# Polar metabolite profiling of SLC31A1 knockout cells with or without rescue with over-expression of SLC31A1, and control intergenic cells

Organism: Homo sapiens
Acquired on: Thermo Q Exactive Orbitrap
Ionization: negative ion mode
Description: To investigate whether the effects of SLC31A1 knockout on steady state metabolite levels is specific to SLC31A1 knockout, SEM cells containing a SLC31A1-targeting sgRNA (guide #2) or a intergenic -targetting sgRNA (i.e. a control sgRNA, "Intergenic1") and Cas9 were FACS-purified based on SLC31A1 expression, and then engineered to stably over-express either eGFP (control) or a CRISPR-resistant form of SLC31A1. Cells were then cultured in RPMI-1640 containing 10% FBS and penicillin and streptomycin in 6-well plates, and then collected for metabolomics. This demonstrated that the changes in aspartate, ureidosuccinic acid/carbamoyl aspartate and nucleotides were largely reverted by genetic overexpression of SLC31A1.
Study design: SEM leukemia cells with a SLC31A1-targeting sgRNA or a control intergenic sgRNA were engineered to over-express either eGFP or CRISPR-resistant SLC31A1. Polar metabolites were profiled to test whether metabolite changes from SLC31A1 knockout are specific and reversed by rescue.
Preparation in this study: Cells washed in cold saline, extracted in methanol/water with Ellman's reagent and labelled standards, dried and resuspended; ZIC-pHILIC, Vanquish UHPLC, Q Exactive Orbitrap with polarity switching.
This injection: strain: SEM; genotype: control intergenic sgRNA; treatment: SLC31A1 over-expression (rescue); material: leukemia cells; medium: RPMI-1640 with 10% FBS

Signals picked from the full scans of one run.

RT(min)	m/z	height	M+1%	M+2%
0.15	114.936	1.2e6	-	-
0.15	116.934	5.4e5	-	-
0.18	132.057	8.4e5	-	-
0.18	133.052	4.8e5	-	-
0.18	131.037	3.1e5	-	-
0.23	105.936	4.4e5	-	-
0.28	109.041	3.7e6	-	-
0.28	132.057	3.4e6	-	-
0.28	121.052	3.3e6	-	-
0.28	122.036	3.0e6	-	-
0.28	148.052	2.7e6	-	-
0.28	136.052	2.3e6	-	-
0.28	134.036	2.0e6	-	-
0.28	145.052	1.9e6	-	-
0.28	163.063	1.8e6	-	-
0.28	137.036	1.7e6	-	-
0.28	111.020	1.7e6	-	-
0.28	125.036	1.6e6	-	-
0.28	133.052	1.6e6	-	-
0.28	171.068	1.4e6	-	-
0.28	175.063	1.4e6	-	-
0.28	179.057	1.4e6	-	-
0.28	152.047	1.2e6	-	-
0.28	108.020	1.2e6	-	-
0.28	91.030	1.2e6	-	-
0.28	118.041	1.1e6	-	-
0.28	119.025	1.1e6	-	-
0.28	124.052	1.1e6	-	-
0.28	164.047	1.1e6	-	-
0.28	232.925	1.1e6	-	-
0.28	150.031	1.0e6	-	-
0.28	100.986	1.0e6	-	-
0.28	166.062	1.0e6	-	-
0.28	157.052	9.7e5	-	-
0.28	123.020	9.3e5	-	-
0.28	159.068	9.3e5	-	-
0.28	150.067	9.2e5	-	-
0.28	121.041	9.1e5	-	-
0.28	113.036	8.7e5	-	-
0.28	147.068	8.6e5	-	-
0.28	82.041	8.6e5	-	-
0.28	138.031	8.6e5	-	-
0.28	114.020	8.5e5	-	-
0.28	130.041	8.4e5	-	-
0.28	189.078	8.0e5	-	-
0.28	120.057	7.8e5	-	-
0.28	153.031	7.8e5	-	-
0.28	187.063	7.8e5	-	-
0.28	191.058	7.8e5	-	-
0.28	162.067	7.3e5	-	-
0.28	178.062	7.3e5	-	-
0.28	97.041	7.2e5	-	-
0.28	160.052	7.0e5	-	-
0.28	146.036	7.0e5	-	-
0.28	110.036	6.9e5	-	-
0.28	135.020	6.6e5	-	-
0.28	126.031	6.6e5	-	-
0.28	123.057	6.4e5	-	-
0.28	92.026	6.3e5	-	-
0.28	72.993	6.1e5	-	-
0.28	162.031	6.1e5	-	-
0.28	202.074	6.1e5	-	-
0.28	193.073	6.1e5	-	-
0.28	85.004	5.9e5	-	-
0.28	141.031	5.8e5	-	-
0.28	205.073	5.8e5	-	-
0.28	173.047	5.7e5	-	-
0.28	127.051	5.3e5	-	-
0.28	151.051	5.3e5	-	-
0.28	120.020	5.3e5	-	-
0.28	108.057	5.2e5	-	-
0.28	177.042	5.1e5	-	-
0.28	105.046	5.1e5	-	-
0.28	138.067	4.9e5	-	-
0.28	154.943	4.8e5	-	-
0.28	133.041	4.7e5	-	-
0.28	172.063	4.5e5	-	-
0.28	149.036	4.2e5	-	-
0.28	135.057	4.1e5	-	-
0.28	165.042	4.1e5	-	-
0.28	94.030	3.9e5	-	-
0.28	81.046	3.9e5	-	-
0.28	221.068	3.9e5	-	-
0.28	112.040	3.8e5	-	-
0.28	146.072	3.7e5	-	-
0.28	232.084	3.7e5	-	-
0.28	228.089	3.7e5	-	-
0.28	127.015	3.6e5	-	-
0.28	200.058	3.6e5	-	-
0.28	130.015	3.3e5	-	-
0.28	136.015	3.3e5	-	-
0.28	230.068	3.2e5	-	-
0.28	194.940	3.1e5	-	-
0.60	790.939	5.1e5	29	23
0.73	106.041	3.7e6	-	-
0.73	132.057	2.3e6	-	-
0.73	122.036	2.0e6	-	-
0.73	148.052	1.8e6	-	-
0.73	134.036	1.4e6	-	-
0.73	171.068	1.3e6	-	-
0.73	133.052	1.3e6	-	-
0.73	163.063	1.2e6	-	-
0.73	175.063	1.2e6	-	-
0.73	119.025	1.1e6	-	-
0.73	118.041	9.4e5	-	-
0.73	131.036	9.0e5	-	-
0.73	179.057	8.9e5	-	-
0.73	157.052	8.3e5	-	-
0.73	130.041	8.2e5	-	-
0.73	123.020	8.0e5	-	-
0.73	150.031	8.0e5	-	-
0.73	159.068	7.4e5	-	-
0.73	161.047	7.3e5	-	-
0.73	162.067	7.2e5	-	-
0.73	189.078	7.0e5	-	-
0.73	191.058	6.7e5	-	-
0.73	121.041	6.7e5	-	-
0.73	187.063	6.6e5	-	-
0.73	150.067	6.5e5	-	-
0.73	147.068	6.5e5	-	-
0.73	173.047	6.4e5	-	-
0.73	120.057	6.0e5	-	-
0.73	160.052	6.0e5	-	-
0.73	162.031	5.7e5	-	-
0.73	135.020	5.6e5	-	-
0.73	133.041	5.6e5	-	-
0.73	176.047	5.6e5	-	-
0.73	178.062	5.4e5	-	-
0.73	146.036	5.4e5	-	-
0.73	205.073	5.3e5	-	-
0.73	202.074	5.2e5	-	-
0.73	214.074	5.0e5	-	-
0.73	232.084	4.4e5	-	-
0.73	230.068	4.4e5	-	-
0.73	228.089	3.8e5	-	-
0.73	172.063	3.8e5	-	-
0.73	149.036	3.8e5	-	-
0.73	105.046	3.8e5	-	-
0.73	221.068	3.7e5	-	-
0.73	165.031	3.7e5	-	-
0.73	154.943	3.6e5	-	-
0.73	244.084	3.5e5	-	-
0.73	167.046	3.1e5	-	-
0.75	107.036	3.2e6	-	-
0.75	109.041	2.6e6	-	-
0.75	121.052	1.9e6	-	-
0.75	136.052	1.5e6	-	-
0.75	111.020	1.4e6	-	-
0.75	145.052	1.3e6	-	-
0.75	125.036	1.2e6	-	-
0.75	137.036	1.2e6	-	-
0.75	95.025	1.1e6	-	-
0.75	232.925	1.0e6	-	-
0.75	152.047	9.2e5	-	-
0.75	107.025	9.1e5	-	-
0.75	164.047	8.4e5	-	-
0.75	108.020	8.2e5	-	-
0.75	113.036	8.0e5	-	-
0.75	124.052	7.6e5	-	-
0.75	153.031	7.2e5	-	-
0.75	114.020	7.2e5	-	-
0.75	138.031	7.2e5	-	-
0.75	91.030	7.1e5	-	-
0.75	97.041	6.3e5	-	-
0.75	82.041	6.2e5	-	-
0.75	110.036	6.0e5	-	-
0.75	120.020	5.6e5	-	-
0.75	140.047	5.4e5	-	-
0.75	72.993	5.3e5	-	-
0.75	141.031	5.2e5	-	-
0.75	123.056	5.0e5	-	-
0.75	139.051	4.9e5	-	-
0.75	127.051	4.6e5	-	-
0.75	126.020	4.5e5	-	-
0.75	127.015	4.2e5	-	-
0.75	92.026	4.0e5	-	-
0.75	155.046	3.9e5	-	-
0.75	108.057	3.7e5	-	-
0.75	151.051	3.6e5	-	-
0.75	165.042	3.5e5	-	-
0.75	154.026	3.1e5	-	-
0.78	76.970	1.8e6	-	-
0.92	172.958	3.9e6	-	-
0.92	232.925	1.9e6	-	-
0.92	121.052	1.1e6	-	-
0.92	114.936	6.5e5	-	-
0.92	292.892	5.7e5	-	-
0.92	370.869	5.6e5	25	-
0.92	310.902	4.6e5	-	-
0.92	194.940	4.5e5	-	-
0.92	152.047	4.3e5	-	-
0.92	108.021	4.2e5	-	-
0.92	173.958	3.3e5	-	-
1.03	109.041	1.3e6	-	-
1.03	120.057	4.3e5	-	-
1.03	153.031	3.8e5	-	-
1.05	107.036	3.0e6	-	-
1.05	106.041	2.9e6	-	-
1.05	132.057	2.1e6	-	-
1.05	122.036	1.6e6	-	-
